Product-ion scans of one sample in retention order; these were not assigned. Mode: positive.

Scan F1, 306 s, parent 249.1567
[98.9850, 26]
[136.0734, 100]
[138.9690, 30]
[159.0130, 26]
[178.9994, 28]
[191.0294, 35]
[206.9736, 21]
[210.9050, 29]
[231.1288, 18]
[246.2174, 3]
[249.1555, 23]

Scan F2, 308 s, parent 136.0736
[97.9571, 22]
[100.9071, 7]
[103.8805, 2]
[117.9617, 22]
[119.0634, 20]
[124.0500, 18]
[136.0738, 100]

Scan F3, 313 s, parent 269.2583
[97.0969, 34]
[109.1079, 25]
[130.0146, 20]
[186.1108, 49]
[189.7753, 8]
[195.9406, 19]
[197.1224, 9]
[198.1677, 25]
[208.0961, 30]
[211.9772, 27]
[213.1628, 21]
[226.2518, 19]
[226.8803, 19]
[229.2161, 16]
[231.1073, 23]
[250.1982, 21]
[252.2528, 13]
[269.2610, 100]

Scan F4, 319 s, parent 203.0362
[84.9540, 50]
[90.9801, 89]
[101.9462, 66]
[122.1001, 48]
[142.9748, 38]
[143.9931, 62]
[144.0991, 23]
[144.9907, 56]
[158.0341, 86]
[160.9675, 57]
[161.9167, 21]
[162.0068, 83]
[162.9987, 45]
[163.0216, 54]
[167.0443, 37]
[176.9701, 31]
[178.9646, 56]
[180.0195, 100]

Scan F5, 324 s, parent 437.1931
[86.0569, 6]
[231.0768, 9]
[285.9327, 7]
[303.1223, 7]
[303.9521, 6]
[314.2070, 7]
[339.8809, 6]
[353.8696, 6]
[371.1985, 6]
[373.8539, 6]
[376.3183, 6]
[378.1061, 7]
[391.0894, 8]
[401.4903, 7]
[415.1776, 7]
[434.1850, 6]
[435.3646, 7]
[437.1925, 100]

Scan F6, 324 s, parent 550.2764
[238.1877, 21]
[246.0265, 23]
[248.9164, 19]
[267.0520, 19]
[299.9377, 25]
[303.7684, 16]
[337.9410, 21]
[375.8325, 22]
[389.0436, 17]
[432.9660, 19]
[437.1941, 100]
[438.1994, 15]
[440.2025, 24]
[475.5272, 18]
[503.0190, 13]
[514.2239, 17]
[536.9902, 14]
[538.5024, 21]

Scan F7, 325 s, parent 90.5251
[79.0183, 27]
[80.0122, 6]
[88.0216, 100]

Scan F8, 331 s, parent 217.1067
[86.9225, 4]
[105.0327, 62]
[117.9639, 32]
[153.9692, 21]
[155.0195, 4]
[157.0710, 41]
[157.9368, 23]
[174.0650, 40]
[181.9857, 42]
[196.1024, 43]
[198.9525, 31]
[217.1062, 100]

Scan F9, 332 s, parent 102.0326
[79.0180, 63]
[82.0185, 14]
[84.9576, 13]
[87.9717, 17]
[88.0219, 92]
[88.9211, 3]
[89.0280, 20]
[91.0257, 13]
[97.0271, 100]
[100.0311, 15]

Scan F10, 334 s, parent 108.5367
[88.0233, 21]
[97.9078, 2]
[98.5111, 100]
[98.5266, 25]
[99.3017, 19]

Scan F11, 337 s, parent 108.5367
[87.0004, 73]
[95.0296, 94]
[98.0142, 100]
[106.0397, 73]

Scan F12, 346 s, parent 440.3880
[127.1144, 43]
[182.1907, 55]
[209.1114, 49]
[217.0866, 63]
[236.0896, 66]
[267.0967, 42]
[293.1309, 52]
[311.1934, 48]
[331.2236, 43]
[335.1612, 47]
[337.8638, 45]
[343.9279, 40]
[371.1637, 42]
[397.3933, 48]
[410.8984, 52]
[423.3763, 50]
[438.2108, 51]
[440.3851, 100]

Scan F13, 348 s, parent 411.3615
[95.0822, 25]
[109.1040, 27]
[123.1200, 22]
[126.1274, 25]
[164.1514, 29]
[218.0450, 25]
[236.1989, 24]
[297.3319, 22]
[301.1884, 22]
[317.6652, 23]
[340.9579, 25]
[348.3324, 21]
[349.3535, 21]
[367.3808, 33]
[393.3463, 28]
[394.3506, 25]
[400.1078, 21]
[411.3585, 100]

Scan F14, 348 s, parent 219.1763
[97.9909, 34]
[106.0462, 21]
[108.0911, 3]
[114.0924, 25]
[119.0834, 25]
[132.0340, 21]
[136.0762, 25]
[140.9996, 28]
[158.0773, 18]
[165.1694, 34]
[177.9748, 5]
[194.9854, 30]
[195.0326, 36]
[203.1413, 32]
[204.0246, 29]
[212.0594, 19]
[217.1124, 16]
[219.1778, 100]

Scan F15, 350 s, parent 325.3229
[115.0433, 30]
[174.1046, 45]
[214.1282, 13]
[216.9537, 10]
[222.9036, 26]
[222.9659, 23]
[241.2237, 24]
[250.9416, 25]
[255.1257, 34]
[255.2559, 25]
[258.9059, 3]
[259.0627, 21]
[266.0338, 27]
[284.1448, 37]
[284.1884, 33]
[307.2203, 14]
[323.3022, 18]
[325.3197, 100]

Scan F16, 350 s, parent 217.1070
[87.0450, 91]
[97.9907, 86]
[98.9851, 100]
[116.0478, 73]
[133.9642, 79]
[140.9993, 87]
[148.9753, 48]
[158.0094, 57]
[175.1924, 9]
[183.8574, 9]
[194.9433, 61]
[197.0168, 59]
[198.0927, 95]
[201.1602, 68]

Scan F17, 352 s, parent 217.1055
[115.0903, 38]
[133.9666, 31]
[153.9744, 51]
[154.0904, 45]
[161.7982, 4]
[170.9760, 37]
[177.1319, 27]
[177.9426, 41]
[198.1096, 18]
[206.8224, 44]
[214.2127, 31]
[217.1060, 100]

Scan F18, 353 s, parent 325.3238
[136.0692, 19]
[171.0284, 27]
[171.1662, 19]
[172.0987, 36]
[201.1298, 24]
[209.0447, 19]
[212.0884, 37]
[225.1420, 27]
[241.2336, 18]
[242.2352, 25]
[255.2439, 20]
[267.2691, 23]
[278.3010, 25]
[279.2238, 18]
[284.9840, 18]
[286.2777, 22]
[302.1129, 31]
[325.3227, 100]

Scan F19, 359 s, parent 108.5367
[96.5029, 42]
[98.4107, 30]
[98.5103, 100]
[98.5626, 9]
[98.7482, 35]
[99.9194, 23]
[106.5260, 56]

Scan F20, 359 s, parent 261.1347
[82.0260, 20]
[83.0303, 6]
[139.1409, 1]
[167.0786, 10]
[176.1205, 16]
[183.0206, 14]
[183.0891, 13]
[184.1046, 20]
[186.1106, 21]
[190.0916, 13]
[195.0134, 10]
[215.9687, 14]
[218.9357, 5]
[219.9813, 5]
[238.9756, 7]
[261.1352, 100]

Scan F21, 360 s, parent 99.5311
[79.0168, 100]
[87.0045, 52]
[97.0113, 100]
[97.0274, 93]
[98.0303, 39]

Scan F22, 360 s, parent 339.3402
[85.1011, 24]
[97.0994, 22]
[174.9219, 33]
[195.1743, 30]
[199.0598, 30]
[205.0681, 22]
[218.1184, 25]
[224.1109, 25]
[238.1647, 22]
[248.1627, 23]
[257.9765, 22]
[282.7932, 24]
[299.1689, 39]
[321.1617, 18]
[322.3171, 22]
[337.1141, 19]
[337.3186, 20]
[339.3391, 100]

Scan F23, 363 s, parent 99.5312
[88.0220, 100]
[89.0228, 37]
[96.9840, 19]
[97.0299, 49]
[97.9970, 35]

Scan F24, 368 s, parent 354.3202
[82.9470, 73]
[89.0472, 70]
[102.0593, 56]
[113.0860, 66]
[117.0851, 66]
[189.1308, 61]
[195.0551, 47]
[199.1807, 56]
[220.0168, 55]
[227.1005, 55]
[266.2749, 47]
[312.2110, 55]
[313.2939, 100]
[321.9536, 56]
[331.3050, 94]
[333.2018, 55]
[337.2314, 62]
[337.2825, 51]

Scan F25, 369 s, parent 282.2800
[97.1071, 45]
[121.1008, 57]
[139.1124, 57]
[149.0241, 31]
[156.1731, 30]
[163.1466, 38]
[175.9724, 28]
[187.1015, 34]
[198.0062, 40]
[204.9056, 49]
[231.0236, 34]
[234.0372, 40]
[240.2338, 40]
[248.2469, 45]
[264.1922, 45]
[265.2465, 32]
[267.2711, 56]
[282.2765, 100]

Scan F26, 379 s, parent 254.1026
[87.0434, 70]
[141.1626, 22]
[142.9493, 28]
[149.0630, 7]
[157.0291, 44]
[160.1111, 32]
[172.0997, 77]
[181.1585, 20]
[188.9965, 30]
[191.9517, 32]
[194.0758, 5]
[196.0863, 33]
[196.1086, 22]
[198.1183, 19]
[209.1913, 24]
[216.8693, 24]
[225.9958, 3]
[254.1006, 100]

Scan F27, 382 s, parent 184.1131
[98.9873, 38]
[105.0320, 29]
[107.0744, 53]
[113.9691, 25]
[114.9625, 76]
[117.9793, 54]
[125.9844, 33]
[139.0867, 51]
[140.0474, 34]
[143.9541, 43]
[153.1296, 43]
[159.9676, 41]
[160.9650, 51]
[161.9730, 41]
[162.9689, 26]
[169.0895, 50]
[181.0112, 28]
[184.1116, 100]

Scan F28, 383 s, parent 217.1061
[90.9767, 26]
[90.9938, 48]
[95.0958, 7]
[103.0740, 33]
[115.0223, 46]
[125.1290, 29]
[133.9301, 29]
[146.0947, 46]
[175.1454, 28]
[197.9757, 37]
[203.9905, 47]
[204.0132, 28]
[204.1495, 40]
[205.1080, 42]
[217.1048, 100]

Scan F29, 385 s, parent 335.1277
[91.0546, 37]
[136.0787, 39]
[151.1558, 50]
[192.9643, 32]
[214.1087, 27]
[217.9984, 50]
[220.1819, 47]
[247.1774, 24]
[256.9974, 45]
[272.8884, 57]
[286.0426, 46]
[293.2872, 50]
[296.0379, 48]
[305.7875, 32]
[313.8009, 32]
[329.9544, 32]
[333.1365, 24]
[335.1299, 100]

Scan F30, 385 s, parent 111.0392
[87.0020, 35]
[87.9362, 7]
[88.0220, 100]
[97.0282, 91]
[98.0048, 25]
[100.0116, 54]
[100.0307, 38]
[109.0173, 36]

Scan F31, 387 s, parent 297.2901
[95.0842, 50]
[96.9427, 81]
[116.9709, 43]
[119.0833, 50]
[121.1031, 73]
[155.0497, 50]
[161.1341, 57]
[189.8064, 57]
[196.9615, 50]
[199.2534, 52]
[213.1204, 56]
[237.1563, 46]
[239.0092, 54]
[257.2503, 84]
[258.2543, 54]
[275.2611, 100]
[278.2312, 50]
[279.2336, 44]

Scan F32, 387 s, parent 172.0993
[114.0116, 58]
[114.0881, 68]
[120.0225, 72]
[125.0957, 100]
[130.0607, 63]
[130.9647, 56]
[153.9574, 65]

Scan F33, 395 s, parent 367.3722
[81.0711, 64]
[113.1349, 91]
[124.0886, 77]
[172.0940, 62]
[198.2255, 53]
[200.0913, 75]
[203.1799, 59]
[204.8753, 53]
[224.0760, 58]
[227.2208, 100]
[253.1779, 70]
[263.1540, 70]
[265.1088, 56]
[320.2513, 55]
[328.1987, 72]
[338.2845, 81]
[339.1224, 53]
[367.3705, 77]

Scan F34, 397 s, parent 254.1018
[98.0992, 26]
[119.0899, 31]
[149.1286, 26]
[164.9318, 16]
[167.1453, 11]
[172.0974, 22]
[173.1017, 19]
[194.0731, 18]
[205.0112, 23]
[207.1346, 26]
[213.0130, 19]
[213.0362, 17]
[213.9222, 8]
[214.9966, 21]
[219.1738, 15]
[225.2195, 18]
[239.1629, 22]
[254.1002, 100]

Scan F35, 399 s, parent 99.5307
[74.9363, 58]
[88.0226, 100]
[90.9406, 17]
[98.0046, 75]

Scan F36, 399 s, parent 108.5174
[77.4983, 99]
[87.2066, 53]
[89.0057, 75]
[95.5091, 79]
[98.5111, 100]

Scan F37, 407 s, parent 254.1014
[99.0843, 44]
[101.0593, 40]
[109.1001, 39]
[158.0798, 33]
[172.0936, 100]
[173.0964, 39]
[186.1175, 50]
[194.9881, 35]
[195.0159, 62]
[211.9320, 37]
[212.0150, 31]
[212.1115, 40]
[213.0043, 34]
[215.0024, 59]
[232.0616, 40]
[237.1256, 48]
[237.2236, 34]
[239.1474, 46]

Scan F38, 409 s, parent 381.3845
[80.9472, 27]
[89.0563, 34]
[111.0839, 31]
[123.1154, 34]
[156.0042, 38]
[172.0906, 23]
[192.8423, 28]
[195.1219, 27]
[228.2008, 33]
[258.1262, 32]
[268.1136, 28]
[321.2467, 24]
[323.1238, 31]
[341.0089, 26]
[350.2641, 24]
[363.3224, 53]
[366.0663, 32]
[381.3843, 100]

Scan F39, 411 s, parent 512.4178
[90.9728, 62]
[124.0880, 57]
[172.0959, 51]
[177.1189, 42]
[196.9753, 46]
[198.9053, 47]
[257.2495, 47]
[276.1158, 64]
[293.3341, 42]
[296.0235, 54]
[311.8625, 55]
[316.9743, 54]
[419.7702, 38]
[448.0947, 43]
[451.3608, 45]
[473.0575, 38]
[495.3998, 74]
[512.4166, 100]

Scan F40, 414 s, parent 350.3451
[95.0842, 21]
[113.1366, 14]
[147.1131, 17]
[155.1142, 18]
[182.1501, 16]
[219.0121, 14]
[221.1918, 16]
[230.1365, 13]
[230.1727, 15]
[233.1412, 18]
[237.0676, 17]
[263.2338, 18]
[289.1577, 13]
[289.2491, 15]
[321.3150, 16]
[332.9947, 18]
[334.0403, 19]
[350.3444, 100]

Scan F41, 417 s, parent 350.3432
[111.0422, 33]
[113.0965, 48]
[123.0120, 31]
[125.0380, 37]
[133.9808, 25]
[195.0966, 27]
[215.1279, 35]
[234.2323, 36]
[247.0834, 31]
[256.8315, 27]
[263.1854, 35]
[272.0939, 33]
[304.2701, 30]
[309.2952, 31]
[321.3136, 59]
[322.3102, 27]
[348.2992, 29]
[350.3446, 100]

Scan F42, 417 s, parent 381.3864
[150.0528, 30]
[172.1014, 38]
[174.1104, 36]
[186.1865, 35]
[204.0758, 37]
[208.1776, 49]
[261.8164, 40]
[278.2380, 32]
[301.1945, 31]
[303.1403, 50]
[322.9279, 31]
[337.2749, 38]
[337.3224, 25]
[342.1780, 25]
[359.2256, 33]
[362.3486, 45]
[363.2878, 35]
[381.3827, 100]

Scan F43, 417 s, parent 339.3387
[107.9651, 33]
[114.0945, 20]
[139.0541, 10]
[143.1254, 15]
[155.0623, 24]
[163.1088, 21]
[193.1658, 35]
[200.9973, 20]
[202.9045, 3]
[208.0629, 38]
[224.0902, 32]
[257.2363, 9]
[279.2225, 27]
[283.2014, 20]
[297.1916, 14]
[320.2931, 13]
[337.1070, 33]
[339.3411, 100]

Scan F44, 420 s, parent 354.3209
[95.0163, 24]
[99.0613, 23]
[113.0667, 24]
[127.0960, 25]
[131.0883, 19]
[147.0840, 22]
[155.0571, 20]
[172.0986, 21]
[210.1903, 19]
[224.0781, 21]
[285.2726, 20]
[288.9209, 22]
[296.1160, 20]
[313.2929, 44]
[331.3056, 100]
[332.3055, 38]
[340.2606, 25]
[354.3188, 85]

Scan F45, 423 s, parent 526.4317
[133.0855, 33]
[135.0040, 38]
[195.1514, 44]
[221.1418, 33]
[250.9099, 40]
[276.9715, 34]
[278.9604, 39]
[282.0171, 37]
[307.9104, 42]
[310.8444, 33]
[327.2033, 59]
[327.2786, 48]
[328.2108, 47]
[386.2382, 38]
[458.2512, 38]
[469.2071, 31]
[469.4095, 40]
[526.4266, 100]

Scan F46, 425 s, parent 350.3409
[135.1218, 26]
[151.0939, 32]
[163.1539, 31]
[177.1238, 19]
[180.1905, 22]
[196.1080, 24]
[225.1919, 25]
[246.8700, 25]
[290.1277, 22]
[293.0951, 18]
[297.1081, 23]
[305.1605, 20]
[314.7334, 18]
[321.3280, 25]
[336.0552, 26]
[341.1183, 22]
[348.3238, 18]
[350.3443, 100]

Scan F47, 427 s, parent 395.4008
[80.9452, 56]
[155.0542, 45]
[162.0637, 34]
[167.0548, 40]
[177.0709, 30]
[191.1779, 55]
[195.1211, 31]
[207.2112, 32]
[236.9657, 36]
[252.0796, 39]
[261.9086, 45]
[266.0887, 32]
[286.1825, 31]
[303.1944, 27]
[354.2860, 40]
[370.8971, 30]
[377.3229, 42]
[395.3972, 100]

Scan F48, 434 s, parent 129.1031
[87.0527, 33]
[111.0128, 37]
[116.9730, 31]
[129.1003, 100]

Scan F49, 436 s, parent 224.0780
[124.0812, 51]
[140.9946, 48]
[142.0234, 12]
[143.9586, 36]
[224.0747, 100]

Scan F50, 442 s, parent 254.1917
[87.0444, 5]
[153.0706, 6]
[157.1288, 9]
[164.9701, 8]
[170.1018, 6]
[172.0966, 14]
[181.0996, 10]
[186.1212, 5]
[195.0381, 7]
[196.1106, 15]
[199.0738, 10]
[211.1339, 6]
[212.1477, 7]
[213.0797, 8]
[234.1621, 8]
[239.0276, 5]
[244.1418, 14]
[254.1920, 100]

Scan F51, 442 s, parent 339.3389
[97.1013, 52]
[125.1446, 60]
[131.0033, 39]
[140.9028, 57]
[141.1011, 49]
[142.1256, 46]
[183.1441, 40]
[195.1658, 34]
[220.9522, 57]
[232.9255, 44]
[267.2421, 41]
[269.8812, 42]
[292.2592, 57]
[317.9097, 38]
[322.3277, 44]
[324.1972, 36]
[337.3204, 93]
[339.3430, 100]

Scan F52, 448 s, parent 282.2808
[128.1036, 93]
[163.1488, 67]
[169.1043, 97]
[187.1123, 69]
[200.1297, 98]
[207.2115, 66]
[210.1843, 66]
[216.0997, 64]
[218.8822, 71]
[225.1382, 72]
[225.2221, 76]
[226.1660, 74]
[243.2348, 64]
[258.9893, 86]
[261.2435, 81]
[265.1593, 84]
[266.2547, 72]
[267.2126, 100]

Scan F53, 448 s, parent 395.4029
[85.0973, 19]
[95.0860, 22]
[224.0749, 18]
[226.1002, 23]
[249.2220, 18]
[254.1044, 18]
[265.2305, 20]
[269.2607, 23]
[280.2708, 24]
[305.2618, 21]
[309.2941, 22]
[348.8552, 24]
[350.3611, 17]
[353.2911, 23]
[354.3016, 18]
[393.1661, 21]
[393.3753, 24]
[395.4001, 100]

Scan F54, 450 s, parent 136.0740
[98.9832, 32]
[109.0771, 40]
[117.9597, 24]
[136.0733, 100]

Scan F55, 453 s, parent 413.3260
[85.0640, 16]
[95.0838, 15]
[109.0354, 14]
[167.0521, 15]
[219.1788, 15]
[256.1107, 11]
[262.8585, 10]
[269.2568, 10]
[298.8033, 11]
[300.1968, 10]
[329.3281, 11]
[334.1152, 11]
[348.3347, 10]
[350.3488, 12]
[353.2238, 11]
[411.3148, 10]
[411.3716, 29]
[413.3245, 100]

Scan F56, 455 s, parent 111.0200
[79.0159, 91]
[87.0300, 62]
[88.0233, 72]
[98.0053, 100]
[100.0130, 93]
[100.0878, 50]
[100.9650, 26]
[101.0369, 22]
[109.0208, 79]

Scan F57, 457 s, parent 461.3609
[171.1384, 100]
[232.0969, 35]
[313.9328, 6]
[344.7702, 14]
[376.1568, 23]
[381.2486, 26]
[387.2895, 19]
[392.1681, 15]
[392.3847, 33]
[403.3017, 28]
[404.3005, 19]
[420.1598, 22]
[446.3860, 31]
[447.3989, 23]
[458.2633, 28]
[459.2683, 23]
[459.3336, 28]
[459.3961, 26]

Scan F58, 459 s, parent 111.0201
[74.9396, 77]
[84.9981, 65]
[88.0007, 88]
[97.0031, 64]
[97.0364, 68]
[98.0142, 87]
[100.0083, 57]
[101.0050, 33]
[102.9565, 48]
[106.0160, 100]
[107.0124, 90]
[109.0167, 80]
[111.0229, 91]

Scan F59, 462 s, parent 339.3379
[98.0951, 52]
[128.1114, 54]
[136.0504, 54]
[194.1531, 38]
[196.1974, 36]
[202.0327, 39]
[203.9958, 57]
[207.2087, 38]
[212.1749, 50]
[269.2705, 52]
[271.9884, 65]
[276.1520, 36]
[281.1268, 46]
[300.1252, 42]
[303.3058, 36]
[337.1043, 38]
[337.3250, 39]
[339.3406, 100]

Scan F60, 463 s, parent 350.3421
[100.0741, 8]
[109.0979, 8]
[110.0970, 8]
[133.1012, 13]
[154.1250, 8]
[155.1196, 10]
[156.8894, 8]
[208.2488, 8]
[211.1798, 8]
[238.1151, 8]
[265.1073, 8]
[304.2621, 8]
[306.2107, 7]
[321.3176, 12]
[322.3129, 8]
[322.3486, 8]
[334.3073, 8]
[350.3411, 100]

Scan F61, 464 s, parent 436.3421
[119.0723, 36]
[127.1227, 35]
[149.0264, 38]
[164.9315, 54]
[224.9148, 37]
[250.1424, 36]
[255.2655, 35]
[289.2078, 39]
[308.9758, 38]
[335.2233, 40]
[337.0988, 38]
[360.3162, 39]
[361.3252, 38]
[367.2119, 42]
[377.3582, 43]
[402.3372, 35]
[406.3364, 49]
[436.3416, 100]

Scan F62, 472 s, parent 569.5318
[117.0354, 25]
[117.0526, 25]
[120.0791, 26]
[124.0859, 30]
[182.1928, 25]
[184.8879, 57]
[187.1071, 33]
[239.0952, 31]
[239.2336, 25]
[254.0951, 36]
[257.2499, 36]
[301.2149, 45]
[323.8107, 31]
[332.8855, 27]
[335.2075, 27]
[396.2514, 27]
[441.2194, 25]
[569.5387, 100]

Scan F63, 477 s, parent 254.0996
[87.0449, 40]
[137.9608, 19]
[147.0402, 27]
[153.1267, 18]
[169.1609, 18]
[172.0957, 58]
[173.1012, 19]
[184.8913, 27]
[186.1125, 30]
[193.0822, 18]
[194.0808, 21]
[197.0893, 26]
[213.7588, 31]
[214.1252, 21]
[224.1191, 25]
[239.1622, 26]
[252.1018, 26]
[254.1004, 100]

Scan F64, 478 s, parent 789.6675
[221.1674, 12]
[254.9064, 13]
[282.8156, 12]
[283.1468, 15]
[295.8758, 18]
[323.2591, 12]
[360.3225, 37]
[360.3933, 15]
[361.3186, 21]
[361.3677, 10]
[369.3520, 10]
[386.9654, 10]
[406.3272, 100]
[406.9639, 10]
[407.3358, 24]
[409.7763, 11]
[623.6295, 10]
[771.7152, 10]

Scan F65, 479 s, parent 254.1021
[87.0482, 35]
[95.0297, 35]
[107.0907, 45]
[149.0652, 35]
[151.0966, 36]
[153.0630, 24]
[172.0974, 84]
[173.0988, 22]
[195.1739, 3]
[197.1091, 31]
[210.2332, 28]
[239.1502, 19]
[254.1004, 100]

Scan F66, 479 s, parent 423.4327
[97.1031, 56]
[156.1456, 58]
[179.1354, 49]
[183.1869, 67]
[221.1026, 67]
[224.0807, 50]
[252.2473, 45]
[282.0976, 56]
[310.8378, 50]
[311.3112, 58]
[347.8865, 55]
[354.8406, 49]
[365.2715, 47]
[376.3233, 59]
[402.3571, 55]
[407.4098, 55]
[421.7967, 55]
[423.4344, 100]

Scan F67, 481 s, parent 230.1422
[92.9805, 68]
[148.0837, 78]
[172.0957, 100]
[184.8887, 62]
[189.1137, 22]
[200.1211, 18]
[204.1405, 85]
[207.9877, 47]
[213.0677, 93]
[213.1170, 82]
[214.1370, 80]

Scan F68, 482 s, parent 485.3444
[129.1007, 33]
[184.8929, 29]
[188.1115, 56]
[209.0671, 42]
[215.8598, 48]
[230.0965, 34]
[240.0825, 28]
[243.0613, 30]
[254.0987, 30]
[257.1206, 29]
[304.0676, 41]
[367.2231, 27]
[370.8859, 38]
[373.9053, 38]
[406.9761, 33]
[416.2696, 34]
[483.3562, 36]
[485.3471, 100]

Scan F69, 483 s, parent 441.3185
[106.9548, 28]
[107.9627, 24]
[108.0081, 25]
[113.0516, 30]
[113.1320, 26]
[150.9962, 20]
[163.1488, 30]
[197.1702, 24]
[239.1621, 31]
[261.1338, 22]
[332.3334, 28]
[337.1714, 21]
[351.2949, 22]
[352.3539, 26]
[355.1960, 31]
[388.4647, 27]
[400.2218, 28]
[441.3206, 100]

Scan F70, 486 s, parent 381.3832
[107.0905, 55]
[120.9846, 37]
[147.0860, 41]
[152.0975, 35]
[195.1180, 33]
[198.0561, 32]
[211.2025, 33]
[223.2121, 30]
[252.8852, 31]
[296.3307, 31]
[315.2238, 30]
[317.2036, 31]
[321.3214, 41]
[336.3577, 37]
[337.3685, 33]
[338.3398, 100]
[379.3780, 31]
[381.3838, 54]

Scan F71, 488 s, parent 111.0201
[78.9948, 53]
[97.0110, 86]
[98.0108, 100]
[100.0083, 60]
[109.0200, 96]
[109.1101, 40]

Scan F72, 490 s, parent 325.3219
[129.0959, 18]
[137.1328, 17]
[152.0802, 12]
[176.1142, 14]
[238.2463, 22]
[242.2617, 12]
[244.0692, 13]
[247.2383, 9]
[251.8993, 13]
[265.2878, 19]
[279.1060, 18]
[282.3238, 19]
[283.8392, 14]
[284.8181, 14]
[285.2958, 18]
[323.1762, 13]
[323.3136, 19]
[325.3228, 100]

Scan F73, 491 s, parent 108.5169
[98.0141, 100]
[99.5138, 46]

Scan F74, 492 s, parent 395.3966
[107.0842, 76]
[113.1318, 61]
[114.0918, 92]
[158.9652, 65]
[195.1261, 72]
[198.2098, 100]
[258.0997, 68]
[278.2067, 61]
[319.3100, 76]
[331.1813, 75]
[333.3122, 67]
[352.3795, 64]
[353.7954, 85]
[370.1886, 81]
[373.2090, 65]
[393.2097, 71]
[393.3485, 82]
[393.3817, 67]

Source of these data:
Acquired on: maXis
Sample: method: C18 reversed-phase, positive mode, maXis; run type: blank
Project: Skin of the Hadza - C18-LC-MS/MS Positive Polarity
